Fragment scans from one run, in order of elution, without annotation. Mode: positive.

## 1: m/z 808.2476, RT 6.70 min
Mass:
111.0432 138.0224 212.0584 230.0701 594.1614 618.1638 624.1784 636.1736 644.1820 662.1940 680.2011 698.2126 772.2318 790.1824 790.2381 808.2484
height:
1.8 4.8 32.4 4.1 2.6 3.6 1.1 13.2 1.3 2.4 5.3 8.4 5.4 0.8 20.6 100.0

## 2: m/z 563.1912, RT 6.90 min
Mass:
111.0442 305.0803 319.0944 320.0979 321.1059 331.0943 335.0885 343.0926 345.1063 347.0904 348.0955 349.1039 359.0909 361.1046 371.1241 373.1039 375.1152 389.1013 391.1153 399.1244 417.1290 433.1292 435.1433 441.1323 459.1423 501.1496 519.1616 527.1696 534.1881 535.1869 545.1819 563.1907
height:
3.0 1.0 0.7 0.5 0.5 1.0 0.6 0.8 1.2 0.5 0.8 2.7 0.8 1.4 0.7 5.0 0.8 1.1 3.5 3.5 2.4 0.6 1.2 0.7 0.8 0.7 1.2 0.8 1.2 19.0 18.1 100.0

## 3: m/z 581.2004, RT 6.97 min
Mass:
111.0440 347.0908 349.1034 373.1068 389.0663 389.1031 391.1163 399.1177 407.1136 409.1219 417.1317 419.1451 435.1434 451.1408 467.1338 469.1491 475.1478 481.1499 483.1420 501.1504 519.1625 521.1777 535.1884 539.1878 545.1808 563.1878 581.1951
height:
6.6 1.7 3.2 4.2 1.9 3.2 4.9 1.7 1.8 2.6 5.1 1.6 7.0 2.1 4.7 2.5 2.0 1.7 2.0 4.0 5.6 8.7 21.9 1.8 28.4 78.5 100.0

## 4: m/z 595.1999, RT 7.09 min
Mass:
111.0446 381.0948 387.0864 389.1038 405.0955 423.1084 447.1468 449.1237 467.1339 483.1664 515.1354 533.1492 535.1593 549.1725 577.1713
height:
25.5 27.1 14.7 7.3 33.0 38.1 12.4 22.5 13.0 13.2 15.9 13.5 33.3 53.3 100.0

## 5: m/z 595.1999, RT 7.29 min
Mass:
111.0439 143.0695 335.0898 349.1079 379.1164 399.1313 423.1076 429.1354 435.1416 449.1235 453.1528 465.1549 483.1638 535.1637 577.1719 577.2078
height:
13.6 11.4 19.6 9.9 24.6 12.9 13.9 21.9 20.6 9.3 27.2 20.3 34.6 16.3 38.0 100.0

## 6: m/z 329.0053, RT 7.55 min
Mass:
121.0999 174.9920 176.9897 241.0875 243.0656 246.8623
height:
4.1 100.0 25.2 20.6 22.1 14.9

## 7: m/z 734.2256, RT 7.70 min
Mass:
555.1643 571.1586 662.2340 664.2160 672.2274 674.2041 688.2188 690.2354 692.2107 693.1435 706.2301 716.2105 734.2238
height:
5.9 2.3 2.1 7.0 2.4 4.3 5.7 2.9 1.9 3.9 10.1 75.3 100.0

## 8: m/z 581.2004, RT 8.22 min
Mass:
111.0437 349.1047 391.1098 415.1140 433.1288 451.1378 469.1472 501.1483 519.1578 521.1747 535.1909 545.1760 545.1879 563.1850 581.1960
height:
3.7 1.8 2.9 4.8 7.8 5.0 4.9 5.0 4.5 5.4 26.7 3.0 2.7 56.0 100.0

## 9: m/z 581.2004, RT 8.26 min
Mass:
345.1008 363.1117 365.0977 407.1116 433.1261 451.1387 469.1469 521.1732 535.1890 545.1889 563.1831 581.1944
height:
1.9 2.4 2.3 3.6 4.8 5.5 5.4 12.5 29.2 2.7 41.0 100.0

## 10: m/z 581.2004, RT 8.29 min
Mass:
111.0436 319.0973 347.0900 389.1011 407.1109 415.1206 417.1285 433.1313 451.1417 453.1581 469.1487 501.1425 521.1714 535.1880 545.1748 561.1805 563.1829 581.1943
height:
1.2 0.9 1.7 1.5 2.3 1.9 2.6 4.8 2.1 1.3 2.1 1.8 8.2 29.4 2.7 1.2 40.2 100.0

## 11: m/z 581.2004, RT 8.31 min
Mass:
111.0438 343.1000 347.0907 407.1068 409.1211 415.1189 433.1287 435.1299 435.1492 453.1445 469.1459 485.1560 521.1730 535.1877 563.1837 581.1937
height:
3.0 1.8 2.2 2.1 2.0 3.2 4.4 1.8 1.0 2.2 3.4 1.4 12.0 20.3 42.8 100.0

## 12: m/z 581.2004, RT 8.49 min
Mass:
111.0436 112.0484 113.0490 129.0512 347.0898 365.1021 366.1038 367.1059 373.1013 377.0990 379.1100 387.1205 389.1046 390.1044 391.1070 395.1118 407.1132 408.1153 409.1196 415.1194 433.1268 434.1328 435.1350 451.1376 453.1442 459.1320 477.1482 483.1311 501.1459 519.1610 521.1821 535.1920 537.1661 545.1808 563.1911 581.1971
height:
29.2 8.3 7.8 5.5 7.1 12.5 9.0 6.6 5.6 6.4 6.5 6.8 18.5 13.9 28.2 4.8 23.3 8.0 27.1 13.7 18.7 11.0 17.4 11.5 9.8 5.2 6.4 5.4 27.2 13.6 7.7 15.8 5.7 13.3 36.7 100.0

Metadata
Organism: Streptomyces sp. MBT84
MS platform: Shimadzu 9030 QTOF mass spectrometer
Sample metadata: time: 5 days; material: agar culture extract; medium: minimal medium agar with 1% glycerol, 0.5% mannitol, 25 mM TES; dose: 100 µM; treatment: catechol
Project: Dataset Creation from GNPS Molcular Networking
